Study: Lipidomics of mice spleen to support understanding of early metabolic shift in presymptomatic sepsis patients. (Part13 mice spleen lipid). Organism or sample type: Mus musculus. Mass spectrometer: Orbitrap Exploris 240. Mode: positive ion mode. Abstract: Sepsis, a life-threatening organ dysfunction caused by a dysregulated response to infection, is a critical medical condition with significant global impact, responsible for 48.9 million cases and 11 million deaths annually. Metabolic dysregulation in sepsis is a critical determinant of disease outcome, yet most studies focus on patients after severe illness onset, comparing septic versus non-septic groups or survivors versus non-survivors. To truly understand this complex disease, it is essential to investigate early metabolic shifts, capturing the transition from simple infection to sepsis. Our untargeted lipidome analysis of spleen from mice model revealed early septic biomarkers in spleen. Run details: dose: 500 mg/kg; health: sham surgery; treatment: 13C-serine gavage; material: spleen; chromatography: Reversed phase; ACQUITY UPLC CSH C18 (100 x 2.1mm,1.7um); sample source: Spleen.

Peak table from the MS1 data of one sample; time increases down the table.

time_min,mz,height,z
16.13,936.687,3.4e5,1
16.13,760.463,3.3e5,-
16.13,556.442,2.7e5,-
16.13,935.683,2.5e5,-
16.13,584.473,2.2e5,-
16.15,886.786,3.6e5,-
16.15,810.601,2.7e5,-
16.15,701.193,2.4e5,3
16.15,476.306,2.1e5,-
16.16,782.724,6.2e5,1
16.16,203.086,6.1e5,-
16.16,913.797,4.9e5,-
16.16,962.704,2.8e5,1
16.16,739.888,2.7e5,-
16.16,961.699,2.5e5,-
16.16,988.718,2.2e5,-
16.16,965.713,2.2e5,-
16.17,982.876,5.0e5,1
16.17,969.868,4.4e5,-
16.17,440.358,3.1e5,-
16.18,939.814,4.2e5,-
16.18,968.864,4.0e5,-
16.19,948.801,9.3e5,1
16.19,896.770,8.2e5,1
16.21,924.801,1.9e6,-
16.21,922.786,1.7e6,1
16.21,980.864,7.0e5,-
16.21,978.848,6.7e5,1
16.21,927.742,6.3e5,1
16.21,952.832,5.4e5,1
16.21,943.716,4.6e5,1
16.21,966.848,3.7e5,-
16.21,953.761,3.4e5,1
16.21,838.785,3.3e5,-
16.21,969.732,3.2e5,1
16.21,1004.864,2.9e5,1
16.21,901.727,2.8e5,1
16.22,1425.392,7.8e5,1
16.22,1424.391,4.7e5,-
16.23,808.739,5.6e5,1
16.23,813.694,2.7e5,1
16.23,787.677,2.3e5,1
16.25,1100.312,1.3e6,-
16.25,936.789,4.6e5,2
16.25,936.288,2.5e5,-
16.26,839.710,6.9e5,1
16.26,855.684,3.4e5,1
16.27,860.770,2.2e6,1
16.27,865.726,1.1e6,1
16.27,881.700,6.5e5,1
16.27,917.836,6.2e5,-
16.28,886.786,1.3e6,1
16.28,891.741,6.0e5,1
16.28,907.716,3.6e5,1
16.29,950.817,7.2e5,1
16.31,1006.879,3.2e5,1
16.31,955.773,3.1e5,1
16.31,971.746,2.6e5,1
16.33,929.757,7.7e5,1
16.33,945.726,5.3e5,1
16.33,981.868,4.6e5,-
16.33,912.801,4.2e5,-
16.33,940.833,4.0e5,-
16.34,967.852,2.3e5,-
16.35,1137.821,2.3e6,2
16.35,925.804,1.2e6,-
16.36,1137.321,1.0e6,-
16.36,833.747,9.3e5,-
16.36,856.818,8.8e5,-
16.36,870.834,7.3e5,-
16.36,855.813,6.3e5,-
16.36,913.893,5.2e5,1
16.36,902.742,3.3e5,-
16.36,572.437,2.1e5,-
16.37,884.854,1.5e6,-
16.37,843.684,1.5e6,1
16.37,899.875,4.8e5,-
16.37,570.548,2.8e5,-
16.38,973.798,6.4e5,2
16.38,801.694,4.9e5,-
16.38,838.783,3.2e5,1
16.38,616.463,2.8e5,-
16.39,796.739,1.9e6,1
16.39,468.390,3.2e5,-
16.39,297.082,2.1e5,-
16.40,526.432,5.0e5,-
16.40,889.800,4.9e5,-
16.40,848.515,2.9e5,-
16.40,483.408,2.3e5,-
16.42,203.086,1.3e6,-
16.42,915.815,8.1e5,-
16.42,947.730,7.8e5,-
16.42,700.597,4.4e5,1
16.42,781.580,3.6e5,-
16.42,938.703,3.3e5,1
16.42,752.561,3.1e5,-
16.42,227.450,3.0e5,-
16.42,258.098,2.5e5,-
16.43,984.892,7.4e5,-
16.43,964.717,4.7e5,1
